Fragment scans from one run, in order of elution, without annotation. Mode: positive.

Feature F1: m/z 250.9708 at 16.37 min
strong (>30%): 115.9592 133.9678
medium (5-30%): 95.0843 111.9682 113.9645 116.9632 117.9617 120.0143 124.0843 125.9547 134.9746 136.9694 141.9456 141.9622 147.9932 152.9231 156.9884 159.9762 167.8702 167.9165 169.9291 170.8658 173.8658 174.8958 175.9885 177.9065 178.9144 182.9033 185.9277 187.8859 190.8675 201.0113 203.9369 205.9249 225.8848 247.9172

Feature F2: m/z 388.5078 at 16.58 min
strong (>30%): 115.9583
medium (5-30%): 105.9863 133.8514 133.9685 141.9593 142.9824 145.9953 156.9784 184.8844 185.8994 202.9803 215.9017 218.0148 222.0631 229.9179 240.0774 246.8573 247.9346 248.9101 248.9447 261.8826 268.9213 291.9423 292.9315 296.9508 298.0808 299.3385 307.8232 307.9819 309.9621 314.9612 336.9936 355.9530 370.9544 373.9623 386.3224

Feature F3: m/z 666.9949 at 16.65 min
strong (>30%): 622.0238
medium (5-30%): 539.9994 623.0280
weak (<5%): 246.8572 264.8711 279.0261 289.9453 313.1470 313.2068 331.9659 352.0123 373.9677 393.4145 393.9738 406.0800 409.3913 417.3000 451.7169 455.9769 465.1870 477.9874 497.8435 532.0432 558.1179 578.7371 583.3272 584.5857 588.7021 602.0193 603.7529 620.6169 620.7952 621.5829 623.9477 624.0303 660.9973

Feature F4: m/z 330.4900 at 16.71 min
strong (>30%): 172.8612 190.8718 208.8833 226.8920 246.8596 264.8701
medium (5-30%): 113.0033 126.9852 128.8709 130.8739 149.0057 151.9488 156.8634 156.8914 166.9469 174.8985 179.8757 180.8865 184.8899 184.9683 195.9455 200.8682 201.8603 202.8712 203.8699 207.8832 209.8782 218.8700 219.8717 236.8766 241.1196 254.8888 266.9086 279.2753 282.8842 289.1877

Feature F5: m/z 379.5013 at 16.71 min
strong (>30%): 115.9583 133.9686
medium (5-30%): 113.9681 116.9626 149.0082 158.9847 165.0440 172.9909 178.9755 186.9592 189.9678 191.9648 193.7729 204.0125 205.0644 214.9207 221.9447 247.9281 254.1465 260.9346 270.9874 272.9732 274.9736 283.0951 298.9636 310.9981 312.9384 331.0034 331.2165 331.9467 333.1492 335.1693 337.1834 338.1792 369.9742 373.9623

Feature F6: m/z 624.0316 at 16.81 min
strong (>30%): 622.0287
medium (5-30%): 540.0043
weak (<5%): 393.9686 413.9749 455.9855 475.9911 477.9877 558.0140 624.0302

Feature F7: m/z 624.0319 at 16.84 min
strong (>30%): 622.0287
medium (5-30%): 477.9873 540.0046
weak (<5%): 393.9695 413.9763 455.9854 475.9907 558.0149 624.0326

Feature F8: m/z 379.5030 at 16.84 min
strong (>30%): 115.9589 247.9327 265.9417 269.9329 287.9518
medium (5-30%): 103.0398 133.9731 151.0191 157.9662 168.0025 176.9681 187.0041 204.8965 204.9505 208.9653 212.9132 221.1636 243.0649 251.8417 263.0775 275.9303 289.9421 295.1402 307.9600 311.9443 313.1385 313.1989 329.9536 331.9516 333.1633 335.1678 337.1776 355.1947 356.1873 356.2730 373.9624

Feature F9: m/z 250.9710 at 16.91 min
strong (>30%): 115.9583 133.9705
medium (5-30%): 112.0839 112.9970 113.9640 114.9642 115.8611 116.9589 119.9576 135.9709 137.9633 141.0707 145.0147 166.9469 173.9140 177.9320 180.9138 182.9355 185.0116 185.9292 190.9169 191.9317 192.9603 194.9479 201.8665 202.8913 203.0399 205.0103 205.9358 206.8244 210.8719 220.8891 224.9286 226.8368 226.9506 230.0575

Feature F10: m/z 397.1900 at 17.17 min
strong (>30%): 115.9583 133.9682
medium (5-30%): 113.9654 114.9593 116.9699 136.0638 141.9859 160.9784 168.0004 175.9832 176.9821 214.0299 247.9303 248.9166 251.9567 271.9265 288.9293 289.8912 291.9374 295.9754 298.9807 305.9778 307.9559 310.9332 311.9451 331.9536 333.9489 339.1866 351.9547 354.9516 373.9673 391.9651 393.9662

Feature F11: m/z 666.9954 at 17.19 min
strong (>30%): 622.0267
medium (5-30%): 475.9873 477.9886 540.0067 602.0142 623.0275
weak (<5%): 77.0081 193.8532 246.1271 263.8906 309.1466 330.9564 334.9388 347.1850 353.9657 368.9490 387.8439 392.0281 392.7368 393.9679 395.9974 399.3231 415.9654 445.3227 455.9834 458.0467 469.1011 537.7533 540.9958 558.0145 593.3948 595.7795 601.8841 602.0889 624.0666 626.9520

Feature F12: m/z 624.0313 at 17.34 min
strong (>30%): 622.0288
medium (5-30%): 540.0045
weak (<5%): 393.9692 455.9860 475.9918 477.9879 558.0137 624.0309

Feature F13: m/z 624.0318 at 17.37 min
strong (>30%): 622.0284
medium (5-30%): 540.0040
weak (<5%): 393.9689 413.9751 415.9706 455.9856 475.9920 477.9869 558.0146

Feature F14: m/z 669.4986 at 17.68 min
strong (>30%): 622.0252 623.0257
medium (5-30%): 111.1034 120.0825 129.0612 143.0801 186.9690 187.0832 197.1664 214.0912 226.1192 229.1391 245.9309 255.2032 255.8800 279.9770 289.9220 326.8867 329.0826 341.0934 376.8335 415.0461 424.0521 428.1552 447.8982 477.9856 502.8196 540.0028 563.4144 574.8902 578.3890 611.2794 622.1779 624.0398 627.3907 639.8343

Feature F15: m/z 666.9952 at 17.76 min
strong (>30%): 622.0264
medium (5-30%): 129.1041 130.1043 147.0639 183.1105 230.7699 249.1270 252.1386 270.8986 270.9837 274.9344 277.9385 287.9319 287.9792 290.9315 328.8447 342.0044 345.8899 427.4234 436.9383 455.9904 472.0035 477.9819 507.2510 513.7722 514.9443 522.8046 540.0092 552.8017 554.3310 571.4401 583.0114 622.1422 623.0356 639.4221 658.6446

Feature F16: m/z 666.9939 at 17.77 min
strong (>30%): 622.0261
medium (5-30%): 116.9829 124.0768 129.1086 173.1261 205.0931 209.1466 227.1006 235.0593 241.0581 287.9454 288.0432 291.0095 309.1501 323.8712 335.9658 344.1988 350.9433 359.1833 398.1882 413.9857 443.8477 477.9867 478.9905 481.0505 495.9965 537.2284 539.9863 541.0098 558.0202 602.0129 621.2866 623.0327 624.0354 651.4052 656.7277

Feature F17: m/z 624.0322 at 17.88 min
strong (>30%): 622.0287
medium (5-30%): 477.9881 540.0046
weak (<5%): 331.9525 393.9690 415.9712 455.9858 475.9911 558.0140 624.0317

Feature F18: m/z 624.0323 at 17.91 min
strong (>30%): 622.0290
medium (5-30%): 477.9883 540.0046
weak (<5%): 393.9695 413.9749 415.9721 455.9859 475.9919 558.0154

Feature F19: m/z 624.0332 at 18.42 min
strong (>30%): 622.0294
medium (5-30%): 540.0051
weak (<5%): 393.9700 413.9756 455.9860 475.9934 477.9892 558.0146 624.0328

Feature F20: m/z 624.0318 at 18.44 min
strong (>30%): 622.0289
medium (5-30%): 477.9880 540.0043
weak (<5%): 393.9708 413.9757 415.9704 455.9866 475.9928 558.0152 624.0336

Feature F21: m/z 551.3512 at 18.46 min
strong (>30%): 551.3528
medium (5-30%): 133.9920 172.0034 184.0668 187.0425 199.0886 213.0340 240.1025 259.1151 261.8864 273.1182 277.2200 285.1797 290.8943 305.1478 307.2243 311.1179 319.1398 323.2576 324.9312 351.8042 373.1845 378.9744 383.1845 384.7152 390.7428 420.7636 423.3076 424.0687 426.7664 430.9073 470.0193 477.2740 485.1270 534.7346 549.3676

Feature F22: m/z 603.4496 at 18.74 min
strong (>30%): 603.4481
medium (5-30%): 125.1034 159.9734 184.0717 206.9160 247.2044 253.9188 264.8962 266.1789 277.9984 279.8010 282.9151 301.1466 302.1519 319.8244 331.9743 333.1960 347.2019 350.1960 379.0603 388.2369 393.2625 418.6552 433.0610 449.0742 450.7523 454.6729 461.2637 486.6578 488.2819 497.6512 504.6686 556.2023 558.5957 593.8147 600.4108

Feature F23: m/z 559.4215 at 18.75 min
strong (>30%): 559.4244
medium (5-30%): 109.0672 154.9278 165.0898 177.8708 184.8896 185.0114 212.8771 227.1994 256.3095 281.1226 287.2951 287.9525 294.8167 320.7422 321.1446 322.2391 346.8044 350.1774 357.9271 362.1324 377.2744 382.8002 396.1849 401.0743 406.7110 413.2634 422.0950 444.7879 459.2237 475.2800 520.6909 535.1135 540.2482 549.9103 556.9385

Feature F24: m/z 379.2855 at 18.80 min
strong (>30%): 121.0243 121.0986 125.0102 135.1190 137.0878 149.9753 170.9905 174.9931 179.0368 181.0585 183.0378 184.9849 185.0144 190.9995 212.2485 213.0920 214.2552 243.0407 255.2290 278.1545 303.8027 308.2432 321.1556 321.3195 325.1183 331.2471 333.3032 335.2059 337.1667 351.3282 355.9521 357.7207 364.2050 375.9826 377.2440 377.3063

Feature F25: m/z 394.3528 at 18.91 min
strong (>30%): 394.3513
medium (5-30%): 83.0113 96.0910 116.9681 116.9874 124.9665 134.0974 135.1015 139.0069 155.0034 157.0216 158.9966 171.0019 174.9999 179.1814 184.9857 185.0145 189.0090 191.0143 199.0024 199.0336 199.0588 211.0813 213.0468 221.0855 229.1614 251.1660 255.0939 275.1079 281.1745 297.6858 322.2577 324.2667 349.2319 379.2675
weak (<5%): 186.0361

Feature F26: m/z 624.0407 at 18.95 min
strong (>30%): 622.0374
medium (5-30%): 540.0116
weak (<5%): 393.9749 415.9776 455.9923 475.9984 477.9949 558.0223 624.0380

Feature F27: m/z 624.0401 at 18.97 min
strong (>30%): 622.0364
medium (5-30%): 477.9938 540.0117
weak (<5%): 331.9557 393.9745 413.9807 415.9762 455.9920 475.9977 558.0218 624.0382

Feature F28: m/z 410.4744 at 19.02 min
strong (>30%): 410.4756
medium (5-30%): 45.9730 95.0835 105.9529 107.8725 107.9861 145.1027 157.0202 158.0182 174.1443 184.0699 184.8840 190.0057 203.0225 204.1002 204.8933 214.2552 216.2542 233.9083 239.1388 242.2815 243.2849 245.0771 246.0552 264.2782 265.2809 275.1451 327.1743 327.8218 329.1476 339.2274 349.8384 363.1766 363.3773 364.1424 366.9136

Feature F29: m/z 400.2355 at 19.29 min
strong (>30%): 115.9645 116.9702 117.9601 373.9629
medium (5-30%): 119.9554 125.9924 128.9621 131.9761 136.9697 149.9838 159.9693 161.9652 185.9523 204.9752 208.9285 229.9183 247.9340 254.9240 271.9318 288.9282 291.9323 304.9675 311.9506 327.8222 331.9599 351.9608 354.9447 355.9475 358.0094 371.9652 374.9455 375.9495 395.9710

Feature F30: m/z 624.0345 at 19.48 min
strong (>30%): 622.0291
medium (5-30%): 477.9885 540.0040
weak (<5%): 331.9529 393.9694 413.9751 455.9876 475.9916 558.0149 624.0305

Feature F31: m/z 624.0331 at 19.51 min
strong (>30%): 622.0295
medium (5-30%): 477.9878 540.0054
weak (<5%): 331.9524 393.9698 413.9741 415.9704 455.9872 475.9921 558.0154 624.0331

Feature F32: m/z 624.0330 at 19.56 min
strong (>30%): 622.0284
medium (5-30%): 477.9886 540.0050
weak (<5%): 393.9705 413.9768 415.9727 455.9860 475.9926 558.0154 624.0331

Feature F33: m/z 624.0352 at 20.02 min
strong (>30%): 622.0324
medium (5-30%): 540.0072
weak (<5%): 331.9541 393.9718 413.9775 415.9742 455.9884 475.9942 477.9900 541.0106 558.0183 624.0335

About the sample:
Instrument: maXis
Study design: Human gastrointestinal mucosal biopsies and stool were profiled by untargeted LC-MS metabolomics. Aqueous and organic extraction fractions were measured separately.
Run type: blank
Method: aqueous extract, maXis
Title: Human dataset
